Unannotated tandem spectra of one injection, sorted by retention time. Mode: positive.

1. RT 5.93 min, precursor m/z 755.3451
755.3500 999
635.3001 262
753.3605 262
397.2823 244
695.3213 196
123.1191 166
753.5068 166
615.3307 149
328.0329 146
455.2480 143
693.3383 143
575.3142 134
487.7646 119
646.3857 116
737.3091 116
747.1062 116
582.6956 110
253.8156 107

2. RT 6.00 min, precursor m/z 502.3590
433.1923 999
451.2049 814
502.3582 590
415.1855 315
456.2103 315
434.1920 267
240.9857 216
459.2484 197
457.2141 193
260.0041 165
460.2540 157
298.2018 153
474.2243 149
452.2495 142
369.2325 138
117.0946 134
175.1506 134
387.2524 122

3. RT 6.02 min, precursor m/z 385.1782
385.1793 999
342.2220 269
301.2136 93
145.0671 90
368.3232 90
77.0392 87
360.2248 87
241.1284 72
133.0663 70
235.1246 70
258.9982 70
319.1286 70
109.0820 64
179.0192 64
332.2538 64
265.1388 61
382.2765 61
185.0253 58

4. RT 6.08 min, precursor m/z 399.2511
199.0756 999
299.1608 802
399.2544 763
101.0988 341
300.1667 121
397.3327 98
83.0865 90
243.0878 88
383.2265 73
119.0827 71
281.1357 71
301.1769 71
312.0505 71
355.2994 71
396.2333 71
143.0106 67
195.1377 65
369.0793 61

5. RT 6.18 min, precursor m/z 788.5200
788.5224 999
133.0868 299
89.0606 211
177.1126 160
780.0049 135
247.2043 133
780.5134 80
291.2289 72
781.0085 48
85.1013 46
121.0639 42
782.4839 41
221.1375 40
210.1238 39
175.0950 38
87.0462 38
781.5018 37
451.2310 37

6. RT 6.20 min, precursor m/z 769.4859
767.0078 999
769.4856 960
766.5038 952
89.0604 756
767.5134 631
133.0857 628
247.2061 380
291.2307 375
177.1131 324
121.0662 204
221.1401 197
757.9963 161
758.4919 141
87.0450 120
265.1648 113
85.1023 102
124.0827 98
451.2334 94

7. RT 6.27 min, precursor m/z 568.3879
89.0611 999
559.8754 767
227.2036 684
133.0867 658
568.3901 577
560.3756 562
291.2336 437
497.3061 356
85.1039 319
496.8059 296
121.0674 251
566.3029 251
177.1134 245
247.2025 240
352.7545 236
87.0452 195
165.0935 182
451.2364 182

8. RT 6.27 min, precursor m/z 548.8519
89.0601 999
133.0854 845
291.2327 500
177.1126 478
540.3441 475
548.8536 378
546.3751 358
232.1318 334
221.1397 325
127.1494 306
474.7874 298
247.2093 277
451.2302 273
537.8668 265
540.8407 262
477.2692 255
311.2025 228
166.0910 198

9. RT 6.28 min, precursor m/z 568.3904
89.0614 999
559.8747 722
133.0880 717
227.2041 714
568.3877 444
562.3544 383
247.2057 360
177.1127 325
121.0666 294
565.9940 282
291.2348 265
560.3642 226
566.3038 226
85.1051 212
330.7382 212
562.8605 204
496.8030 191
565.2938 185

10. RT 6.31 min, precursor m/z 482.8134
89.0596 999
85.1024 976
411.7285 697
471.8178 689
209.1207 681
265.1729 658
291.2319 658
247.2081 542
227.2067 496
411.2318 496
149.0994 472
133.0877 465
408.7518 465
177.1109 449
463.3203 410
214.1202 387
261.1208 387
205.7887 380

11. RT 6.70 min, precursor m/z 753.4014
753.4055 999
751.4153 362
751.5168 316
513.3247 190
633.3509 147
631.3974 128
693.3741 126
573.3559 121
453.3029 112
145.1006 93
696.3721 90
574.3389 81
749.5042 79
133.0671 77
325.2741 75
176.1530 74
514.3124 72
189.1740 70

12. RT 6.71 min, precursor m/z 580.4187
521.3102 999
89.0596 488
571.9085 485
133.0842 482
580.4234 356
578.4136 352
401.2709 310
461.2861 304
577.4193 271
563.8812 268
259.2408 249
107.0714 233
572.4083 233
320.1819 217
189.1646 210
221.1447 197
325.2781 184
166.0975 181

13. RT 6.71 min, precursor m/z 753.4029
753.4026 999
751.4302 283
751.5109 283
693.3848 206
633.3516 149
692.3940 122
573.3443 93
749.3931 82
694.3775 81
393.2774 76
726.3678 71
89.0579 68
453.2913 68
749.4796 67
672.4150 65
271.1663 62
513.3212 62
751.1616 57

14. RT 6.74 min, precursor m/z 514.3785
89.0607 999
505.8609 401
133.0875 390
506.3643 298
508.3464 276
177.1159 232
508.8464 229
221.1391 203
188.1078 168
124.0834 157
287.1841 157
406.2511 141
315.2845 135
301.7249 128
269.7567 119
232.1360 112
502.3398 112
210.1213 108

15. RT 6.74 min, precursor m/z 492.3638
89.0599 999
243.1550 708
483.8470 656
221.1412 613
133.0855 539
233.2255 534
489.3664 455
395.2309 423
210.1256 407
392.7479 407
85.1037 380
492.3646 380
384.2412 365
81.0714 354
177.1159 344
301.2227 291
364.1693 291
384.7370 291

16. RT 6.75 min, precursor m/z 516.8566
133.0872 999
89.0608 763
177.1119 491
508.3437 477
516.8544 301
505.8628 291
508.8374 290
232.1278 284
221.1398 264
188.1082 251
417.2488 219
166.0929 204
509.3452 204
506.3698 187
414.7647 160
124.0840 155
271.2654 149
514.3799 148

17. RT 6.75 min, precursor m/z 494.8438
89.0613 999
177.1142 610
133.0856 559
435.2769 440
232.1262 311
486.3329 305
221.1405 260
395.2238 250
188.1051 244
144.0764 221
475.3319 219
210.1169 215
486.8348 213
375.2469 195
384.7387 194
80.0564 182
85.0998 176
121.0998 168

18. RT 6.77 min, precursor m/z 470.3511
89.0598 999
133.0878 728
221.1396 587
373.2195 504
362.2290 498
464.3109 406
166.0913 360
462.3395 341
188.1056 329
177.1169 249
254.1387 243
117.0909 224
461.8363 224
370.7473 215
462.8325 215
265.1707 212
362.7275 209
87.0453 203

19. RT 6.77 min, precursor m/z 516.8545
89.0607 999
133.0871 901
508.3409 742
505.8693 530
177.1148 479
506.3666 456
509.3475 344
516.8482 327
406.2535 294
221.1421 283
298.1667 283
417.7484 277
188.1048 257
276.1590 246
298.7457 236
166.0929 230
441.2712 230
125.1349 179

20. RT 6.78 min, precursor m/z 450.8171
89.0603 999
133.0886 999
177.1130 629
254.1430 485
351.2019 454
450.8138 398
155.1007 333
442.3022 327
210.1157 322
144.0792 277
340.2086 260
232.1297 226
188.1036 223
124.0816 206
183.2087 206
117.0904 192
166.0911 178
102.0679 175

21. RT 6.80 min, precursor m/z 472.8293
89.0610 999
133.0855 929
373.2195 567
177.1138 532
419.2329 331
464.3189 322
210.1195 303
221.1403 303
254.1443 296
461.8391 233
464.8201 224
373.7189 201
363.1695 198
188.1059 194
362.7231 194
166.0907 173
183.2124 168
80.0567 156

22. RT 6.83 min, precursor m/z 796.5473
796.5450 999
792.5925 64
793.6014 46
89.0622 39
794.5276 30
793.4625 29
793.4963 20
793.4208 19
794.4373 17
775.5755 15

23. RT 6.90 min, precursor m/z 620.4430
620.4428 999
540.0064 153
245.9379 101
393.9718 83
558.0149 81
477.9863 61
475.9972 59
413.9756 53
331.9565 52
289.9457 51
287.9472 49
243.9436 48
246.9232 47
617.4866 45
455.9864 42
227.9268 36
212.9158 35
267.9419 35

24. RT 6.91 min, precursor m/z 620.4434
620.4431 999
540.0119 151
477.9906 63
558.0184 59
393.9755 47
475.9950 44
245.9399 43
455.9943 40
331.9539 39
287.9490 36
247.9355 34
243.9409 34
267.9440 33
269.9356 32
413.9757 30
311.9469 29
285.9570 27
274.9318 27

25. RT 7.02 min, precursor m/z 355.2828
355.2807 999
331.3053 128
117.0755 54
75.0273 44
311.1750 27
313.2900 25
297.8412 21
226.0746 21
295.2845 21
313.2501 20
132.0950 19
285.0164 19
155.0119 18
242.9178 18
337.3188 18
113.0817 17
244.9783 17
353.2084 17

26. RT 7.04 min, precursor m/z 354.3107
331.3057 999
117.0705 485
75.0283 449
332.3044 434
349.3086 398
309.8673 391
93.0350 333
145.1026 297
246.2337 290
100.0632 261
95.0186 246
105.0385 217
311.1715 217
313.2860 210
249.2088 203
291.2377 195
111.1135 174
77.0045 159

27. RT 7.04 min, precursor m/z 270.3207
85.1034 999
119.0898 976
95.0844 720
247.2302 720
165.1637 697
175.0778 627
204.0303 557
230.1431 511

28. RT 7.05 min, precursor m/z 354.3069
117.0750 999
331.3030 949
97.1022 712
295.2773 475
147.0855 462
349.3113 462
130.0451 387
341.0368 375
349.1283 375
125.1289 362
163.1124 362
205.1685 362
135.0841 337
95.0176 312
221.1320 312
313.2869 300
335.2734 300
131.0917 287

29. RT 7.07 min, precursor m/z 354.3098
331.3019 999
147.0846 661
313.2924 424
338.3527 424
338.3261 395
131.0866 381
159.1150 331
349.3418 323
332.2991 259
79.0197 244
142.1652 244
281.2878 230
318.2929 208
339.3328 208
177.1653 194
135.0839 172
93.0381 165
295.2833 165

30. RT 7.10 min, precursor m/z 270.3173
270.3166 999
83.0876 59

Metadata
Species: Homo sapiens
Instrument: maXis impact HD
Preparation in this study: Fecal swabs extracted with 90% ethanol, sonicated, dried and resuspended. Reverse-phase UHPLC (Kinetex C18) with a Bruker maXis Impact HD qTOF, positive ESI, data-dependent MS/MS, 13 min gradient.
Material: stool (fecal swab)
Method: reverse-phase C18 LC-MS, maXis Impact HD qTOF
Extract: 90% ethanol-water
Data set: American Gut Phase 1 - Metabolomics
MassIVE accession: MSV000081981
